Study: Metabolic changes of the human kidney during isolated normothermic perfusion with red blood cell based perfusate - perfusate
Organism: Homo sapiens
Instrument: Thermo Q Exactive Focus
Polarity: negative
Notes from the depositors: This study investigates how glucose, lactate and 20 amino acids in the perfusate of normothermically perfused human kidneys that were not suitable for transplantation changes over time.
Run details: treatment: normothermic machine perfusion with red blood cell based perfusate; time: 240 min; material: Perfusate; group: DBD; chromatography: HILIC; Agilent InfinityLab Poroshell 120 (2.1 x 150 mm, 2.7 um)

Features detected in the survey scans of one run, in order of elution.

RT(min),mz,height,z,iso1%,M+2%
8.05,147.946,4.3e4,-,-,-
8.06,71.014,1.3e5,-,-,-
8.07,152.996,9.2e4,-,-,-
8.07,237.076,1.2e5,-,-,-
8.07,158.910,3.7e4,-,-,-
8.08,119.001,3.0e4,-,-,-
8.09,349.099,6.8e4,-,-,-
8.11,123.902,1.6e5,-,-,-
8.11,127.897,3.0e4,-,-,-
8.13,156.912,5.6e4,-,-,-
8.15,75.009,2.4e5,-,-,-
8.15,125.900,5.8e4,-,-,-
8.15,375.168,3.5e4,-,-,-
8.16,299.007,9.7e4,-,-,-
8.16,361.134,9.7e4,-,-,-
8.17,266.088,1.5e5,-,-,-
8.17,160.061,8.5e4,-,-,-
8.18,286.047,2.9e4,-,-,-
8.18,305.996,3.8e4,-,-,-
8.18,125.024,3.6e4,-,-,-
8.19,370.124,1.3e5,-,-,-
8.19,271.103,1.1e5,-,-,-
8.19,125.900,4.7e4,-,-,-
8.20,71.014,1.2e5,-,-,-
8.20,207.068,1.0e5,-,-,-
8.20,181.138,3.0e4,-,-,-
8.22,286.047,4.0e4,-,-,-
8.22,178.944,3.2e4,-,-,-
8.22,348.104,3.0e4,-,-,-
8.23,71.014,1.2e5,-,-,-
8.23,239.030,3.9e4,-,-,-
8.23,328.124,1.0e5,1,14,-
8.23,116.035,6.0e4,-,-,-
8.24,279.089,2.1e5,1,13,-
8.24,292.115,6.9e4,-,-,-
8.24,265.073,4.4e4,-,-,-
8.24,257.087,3.0e4,-,-,-
8.25,229.119,1.7e5,-,-,-
8.25,242.096,1.6e5,-,-,-
8.25,363.150,7.5e4,-,-,-
8.25,278.092,6.6e4,-,-,-
8.25,227.960,3.8e4,-,-,-
8.26,130.051,2.9e4,-,-,-
8.27,163.061,1.7e5,-,-,-
8.27,284.049,1.5e5,-,-,-
8.27,376.164,1.2e5,-,-,-
8.27,310.114,1.1e5,-,-,-
8.27,125.900,4.8e4,-,-,-
8.27,308.098,4.7e4,-,-,-
8.27,326.108,4.1e4,-,-,-
8.28,183.075,2.0e5,-,-,-
8.28,263.074,1.1e5,-,-,-
8.28,281.997,3.6e4,-,-,-
8.28,243.097,3.4e4,-,-,-
8.28,119.070,3.2e4,-,-,-
8.28,119.001,3.2e4,-,-,-
8.28,245.971,3.1e4,-,-,-
8.28,373.141,6.0e4,-,-,-
8.29,468.157,4.4e4,-,-,-
8.30,306.993,1.2e5,-,-,-
8.30,246.071,8.5e4,-,-,-
8.30,375.058,3.3e4,-,-,-
8.30,397.132,2.8e4,-,-,-
8.31,227.077,1.8e5,1,8,-
8.31,203.053,1.3e5,-,-,-
8.31,323.095,5.8e4,-,-,-
8.31,107.015,3.5e4,-,-,-
8.33,181.136,4.4e4,-,-,-
8.33,475.110,3.8e4,-,-,-
8.34,181.006,3.9e4,-,-,-
8.34,476.143,2.8e4,-,-,-
8.35,181.139,2.8e4,-,-,-
8.36,71.014,8.6e4,-,-,-
8.36,127.076,8.0e4,-,-,-
8.36,365.119,4.0e4,-,-,-
8.36,432.136,3.8e4,-,-,-
8.37,215.129,5.0e4,-,-,-
8.38,367.135,8.2e4,-,-,-
8.38,147.045,5.2e4,-,-,-
8.38,119.000,3.7e4,-,-,-
8.38,838.837,7.3e4,1,26,-
8.38,346.150,6.4e4,-,-,-
8.39,125.900,5.4e4,-,-,-
8.39,348.040,5.2e4,-,-,-
8.40,71.014,7.7e4,-,-,-
8.40,141.067,5.4e4,-,-,-
8.42,284.981,4.3e4,-,-,-
8.44,119.069,3.7e4,-,-,-
8.46,286.047,2.9e4,-,-,-
8.47,384.970,5.4e4,-,-,-
8.48,125.900,5.9e4,-,-,-
8.51,287.078,4.0e4,-,-,-
8.52,190.859,3.0e4,-,-,-
8.55,119.001,2.9e4,-,-,-
8.56,119.070,3.1e4,-,-,-
8.57,155.874,5.7e4,-,-,-
8.57,346.992,4.0e4,-,-,-
8.58,173.045,4.3e4,-,-,-
8.60,196.903,5.4e4,-,-,-
8.61,222.947,4.3e4,-,-,-
8.62,187.072,1.5e5,1,10,-
8.64,192.911,8.2e4,-,-,-
8.64,250.068,3.9e4,-,-,-
8.64,240.870,2.9e4,-,-,-
8.64,125.900,5.1e4,-,-,-
8.64,171.077,4.6e4,-,-,-
8.68,173.056,1.0e5,-,-,-
8.69,140.986,8.8e4,-,-,-
8.69,119.070,3.4e4,-,-,-
8.79,186.017,4.1e4,-,-,-
8.80,287.081,8.6e4,-,-,-
8.80,180.956,3.9e4,-,-,-
8.85,125.900,4.8e4,-,-,-
8.85,299.070,4.4e4,-,-,-
8.86,490.168,4.5e4,-,-,-
8.87,178.072,3.4e4,-,-,-
8.88,137.035,7.3e4,-,-,-
8.88,119.000,3.3e4,-,-,-
8.89,201.113,3.9e4,-,-,-
8.89,176.983,7.3e4,-,-,-
8.89,285.085,4.2e4,-,-,-
8.90,158.061,5.7e4,-,-,-
8.90,119.069,3.7e4,-,-,-
8.91,225.064,2.8e4,-,-,-
8.91,287.081,9.0e4,-,-,-
8.91,144.045,3.8e4,-,-,-
8.93,279.089,1.4e5,-,-,-
8.94,216.853,1.3e5,-,-,-
8.96,214.021,5.1e4,-,-,-
8.97,125.900,4.8e4,-,-,-
8.99,216.853,1.7e5,-,-,-
8.99,143.915,5.6e4,-,-,-
8.99,217.854,3.6e4,-,-,-
9.00,162.077,2.8e4,-,-,-
9.01,119.001,2.9e4,-,-,-
9.02,154.965,2.6e5,-,-,-
9.02,328.106,2.9e4,-,-,-
9.03,214.047,4.7e4,-,-,-
9.04,339.093,6.2e4,-,-,-
9.05,98.967,7.1e4,-,-,-
9.05,306.130,5.3e4,-,-,-
9.05,125.900,3.8e4,-,-,-
9.07,247.969,3.2e4,-,-,-
9.07,230.046,4.3e4,-,-,-
9.07,119.000,3.6e4,-,-,-
9.07,330.122,3.3e4,-,-,-
9.07,244.031,3.3e4,-,-,-
9.11,138.860,4.2e4,-,-,-
9.11,119.070,3.3e4,-,-,-
9.11,243.135,6.2e4,-,-,-
9.14,140.986,9.9e4,-,-,-
9.14,125.900,3.3e4,-,-,-
9.15,190.859,3.3e4,-,-,-
9.20,399.114,3.6e4,-,-,-
9.21,119.069,3.7e4,-,-,-
9.22,125.900,3.3e4,-,-,-
9.24,292.115,1.2e5,-,-,-
9.24,402.088,8.0e4,-,-,-
9.24,114.020,3.8e4,-,-,-
9.26,283.078,3.1e4,-,-,-
9.26,140.986,9.4e4,-,-,-
9.28,125.900,3.2e4,-,-,-
9.28,185.056,2.0e5,1,9,7
9.28,209.041,4.4e4,-,-,-
9.39,119.070,4.3e4,-,-,-
9.43,468.155,3.7e4,-,-,-
9.43,125.900,2.9e4,-,-,-
9.44,140.986,9.5e4,-,-,-
9.44,202.048,6.4e4,-,-,-
9.45,332.083,2.4e5,-,-,-
9.45,467.152,1.3e5,-,-,-
9.45,279.991,2.9e4,-,-,-
9.46,225.051,3.0e4,-,-,-
9.46,262.069,1.4e5,1,14,-
9.46,96.986,5.6e4,-,-,-
9.46,198.074,4.2e4,-,-,-
9.46,383.122,4.1e4,-,-,-
9.46,218.103,3.1e4,-,-,-
9.46,489.134,2.9e4,-,-,-
9.47,276.054,6.3e4,1,26,-
9.48,131.037,7.4e4,-,-,-
9.48,230.122,3.1e4,-,-,-
9.48,119.000,4.1e4,-,-,-
9.49,265.044,9.1e4,-,-,-
9.49,163.040,3.7e4,-,-,-
9.49,125.900,2.9e4,-,-,-
9.50,229.119,2.5e5,-,-,-
9.51,287.081,7.7e4,-,-,-
9.51,411.093,5.9e4,-,-,-
9.55,119.069,4.1e4,-,-,-
9.55,206.010,3.2e4,-,-,-
9.56,119.000,4.3e4,-,-,-
9.56,140.986,9.0e4,-,-,-
9.57,125.900,3.1e4,-,-,-
9.58,180.030,3.2e4,-,-,-
9.58,225.015,2.9e4,-,-,-
9.59,140.986,9.0e4,-,-,-
9.60,115.059,3.2e4,-,-,-
9.61,187.097,2.5e5,-,-,-
9.61,135.030,4.8e4,-,-,-
9.62,216.853,1.1e5,-,-,-
9.63,96.986,4.6e4,-,-,-
9.64,196.059,3.3e4,-,-,-
9.67,135.030,6.2e4,-,-,-
9.67,180.077,2.9e4,-,-,-
9.68,140.986,8.8e4,-,-,-
9.68,91.003,4.6e4,-,-,-
9.71,96.986,4.7e4,-,-,-
9.71,173.957,4.0e4,-,-,-
9.72,119.069,4.1e4,-,-,-
9.73,171.077,3.1e4,-,-,-
9.73,142.975,2.9e4,-,-,-
9.75,173.056,4.4e4,-,-,-
9.76,130.957,2.9e4,-,-,-
9.76,346.992,2.3e5,1,12,-
9.76,368.081,1.7e5,-,-,-
9.76,96.986,4.6e4,-,-,-
9.77,428.102,1.5e5,-,-,-
9.77,135.029,9.3e4,-,-,-
9.77,119.947,3.4e4,-,-,-
9.78,154.947,4.6e4,-,-,-
9.81,135.030,1.3e5,-,-,-
9.81,213.012,4.2e4,-,-,-
9.81,141.062,3.6e4,-,-,-
9.81,222.968,2.9e4,-,-,-
9.82,101.981,4.6e4,-,-,-
9.82,140.986,8.1e4,-,-,-
9.83,232.979,7.1e4,-,-,-
9.83,209.004,2.9e4,-,-,-
9.84,125.900,2.9e4,-,-,-
9.86,140.972,3.3e4,-,-,-
9.87,231.023,2.6e5,-,-,-
9.87,158.989,3.9e4,-,-,-
9.89,120.012,6.0e4,-,-,-
9.91,220.971,5.9e4,-,-,-
9.94,143.991,4.3e4,-,-,-
9.96,116.035,6.2e4,-,-,-
9.96,223.020,1.5e5,-,-,-
9.96,224.096,7.4e4,-,-,-
9.97,144.975,3.6e4,-,-,-
9.97,141.062,3.4e4,-,-,-
9.98,189.997,6.8e4,-,-,-
9.98,157.976,4.5e4,-,-,-
9.99,96.986,5.1e4,-,-,-
10.01,140.972,3.3e4,-,-,-
10.01,143.021,1.2e5,-,-,-
10.02,217.003,1.1e5,-,-,-
10.02,450.084,4.9e4,1,25,-
10.03,181.009,7.5e4,-,-,-
10.04,187.072,1.1e5,-,-,-
10.06,149.045,7.3e4,-,-,-
10.06,119.000,4.6e4,-,-,-
10.07,145.098,1.3e5,-,-,-
10.08,245.043,3.0e4,-,-,-
10.08,156.945,2.9e4,-,-,-
10.08,201.025,1.1e5,-,-,-
10.10,153.992,4.3e4,-,-,-
10.10,124.025,3.8e4,-,-,-
10.12,239.077,2.4e5,-,-,-
10.12,236.971,1.5e5,-,-,-
10.14,123.988,7.3e4,-,-,-
10.14,119.069,4.5e4,-,-,-
10.14,248.989,3.4e4,-,-,-
10.19,125.900,2.8e4,-,-,-
10.20,122.032,2.8e4,-,-,-
10.21,171.066,1.8e5,-,-,-
10.32,128.035,2.5e5,-,-,-
10.32,119.000,4.4e4,-,-,-
10.32,392.042,3.1e4,-,-,-
10.33,154.965,2.3e5,-,-,-
10.33,157.970,2.9e4,-,-,-
10.35,119.070,4.4e4,-,-,-
10.36,158.046,1.4e5,-,-,-
10.37,160.061,7.3e4,-,-,-
10.37,122.033,4.7e4,-,-,-
10.37,201.113,4.3e4,-,-,-
10.37,186.077,9.9e4,-,-,-
10.39,170.043,2.5e5,-,-,-
10.40,187.965,1.5e5,-,-,-
10.40,132.923,1.0e5,-,-,-
10.40,364.019,4.5e4,-,-,-
10.40,118.927,3.7e4,-,-,-
10.40,144.030,5.3e4,-,-,-
10.40,100.933,3.5e4,-,-,-
10.42,184.028,9.6e4,-,-,-
10.42,125.900,3.3e4,-,-,-
10.42,175.013,3.2e4,-,-,-
10.42,244.055,2.9e4,-,-,-
10.43,375.126,1.4e5,1,14,-
10.43,370.060,8.3e4,-,-,-
10.43,181.014,3.0e4,-,-,-
10.43,167.023,2.9e4,-,-,-
10.43,143.975,2.8e4,-,-,-
10.44,177.077,3.5e4,-,-,-
10.45,143.071,8.6e4,-,-,-
10.45,200.054,7.3e4,-,-,-
10.45,116.921,5.9e4,-,-,-
10.45,160.081,3.8e4,-,-,-
10.45,201.040,3.1e4,-,-,-
10.45,72.993,3.1e4,-,-,-
10.45,157.050,1.5e5,-,-,-
10.45,130.051,3.6e4,-,-,-
10.45,118.926,3.4e4,-,-,-
10.46,122.033,5.0e4,-,-,-
10.47,96.986,4.1e4,-,-,-
10.47,264.001,3.6e4,-,-,-
10.47,172.061,3.4e4,-,-,-
10.48,217.976,3.8e4,-,-,-
10.48,125.900,2.9e4,-,-,-
10.48,304.052,1.0e5,-,-,-
10.48,259.091,7.4e4,-,-,-
10.48,304.078,6.5e4,-,-,-
10.48,292.016,5.8e4,-,-,-
10.48,214.039,5.1e4,-,-,-
10.48,308.098,3.4e4,-,-,-
10.48,118.927,3.4e4,-,-,-
10.49,405.136,4.9e4,-,-,-
10.50,202.033,2.9e4,-,-,-
10.52,173.093,3.8e4,-,-,-
10.52,286.042,2.8e4,-,-,-
10.53,118.927,2.9e4,-,-,-
10.54,143.915,5.9e4,-,-,-
10.54,271.102,3.3e4,-,-,-
10.55,215.039,4.8e4,-,-,-
10.57,119.000,4.8e4,-,-,-
10.57,152.044,3.6e4,-,-,-
10.57,125.900,3.1e4,-,-,-
10.58,105.019,2.4e5,-,-,-
10.58,163.040,2.9e4,-,-,-
10.59,417.148,5.7e4,-,-,-
10.59,96.986,3.9e4,-,-,-
10.59,171.030,2.9e4,-,-,-
10.60,555.153,8.5e4,-,-,-
10.60,308.060,5.4e4,-,-,-
10.60,143.035,7.0e4,-,-,-
10.61,289.995,3.0e4,-,-,-
10.62,202.945,3.8e4,-,-,-
10.62,119.001,2.9e4,-,-,-
10.63,142.979,6.4e4,-,-,-
10.63,217.108,3.4e4,-,-,-
10.64,153.032,3.4e4,-,-,-
10.64,229.001,3.0e4,-,-,-
10.65,125.900,3.3e4,-,-,-
10.66,152.986,4.0e4,-,-,-
10.67,173.072,4.9e4,-,-,-
10.68,157.014,3.2e4,-,-,-
10.69,98.972,7.9e4,-,-,-
10.69,187.108,2.2e5,1,11,-
10.69,272.062,5.6e4,-,-,-
10.69,615.174,4.3e4,-,-,-
10.69,132.030,3.7e4,-,-,-
10.70,188.101,4.6e4,-,-,-
10.71,96.986,4.1e4,-,-,-
10.72,151.026,2.0e5,-,-,-
10.72,125.900,3.7e4,-,-,-
10.73,189.012,1.2e5,-,-,-
10.73,237.949,5.0e4,-,-,-
10.73,203.092,4.3e4,-,-,-
10.73,214.021,4.1e4,-,-,-
10.73,436.059,3.0e4,-,-,-
10.74,144.027,5.0e4,-,-,-
10.74,208.934,3.8e4,-,-,-
10.74,201.077,3.7e4,-,-,-
10.74,119.071,3.6e4,-,-,-
10.74,215.092,3.2e4,-,-,-
10.74,249.986,3.1e4,-,-,-
10.74,173.045,9.0e4,-,-,-
10.74,250.104,3.9e4,-,-,-
10.74,272.026,3.7e4,-,-,-
10.75,203.056,1.3e5,-,-,-
10.75,231.059,1.2e5,-,-,-
10.75,74.025,1.0e5,-,-,-
10.75,278.000,8.2e4,-,-,-
10.76,189.076,7.3e4,-,-,-
10.76,230.039,3.7e4,-,-,-
10.76,96.986,3.7e4,-,-,-
10.76,272.086,3.7e4,-,-,-
10.76,158.993,3.2e4,-,-,-
10.76,331.062,2.8e4,-,-,-
10.76,290.036,1.2e5,-,-,-
10.76,404.104,6.3e4,-,-,-
10.76,200.023,5.1e4,-,-,-
10.76,233.103,3.7e4,-,-,-
10.77,235.953,1.5e5,-,-,-
10.77,159.030,6.0e4,-,-,-
10.77,217.071,3.6e4,-,-,-
10.77,208.057,2.9e4,-,-,-
10.77,165.040,1.5e5,-,-,-
10.78,191.056,8.0e4,-,-,-
10.79,152.033,6.5e4,-,-,-
10.79,395.012,5.7e4,-,-,-
10.79,187.061,4.1e4,-,-,-
10.79,219.087,4.1e4,-,-,-
10.79,72.009,3.2e4,-,-,-
10.79,202.072,3.1e4,-,-,-
10.79,200.032,2.9e4,-,-,-
10.79,106.039,2.9e4,-,-,-
10.79,160.025,1.5e5,-,-,-
10.79,203.960,1.3e5,-,-,-
10.79,175.024,1.3e5,-,-,-
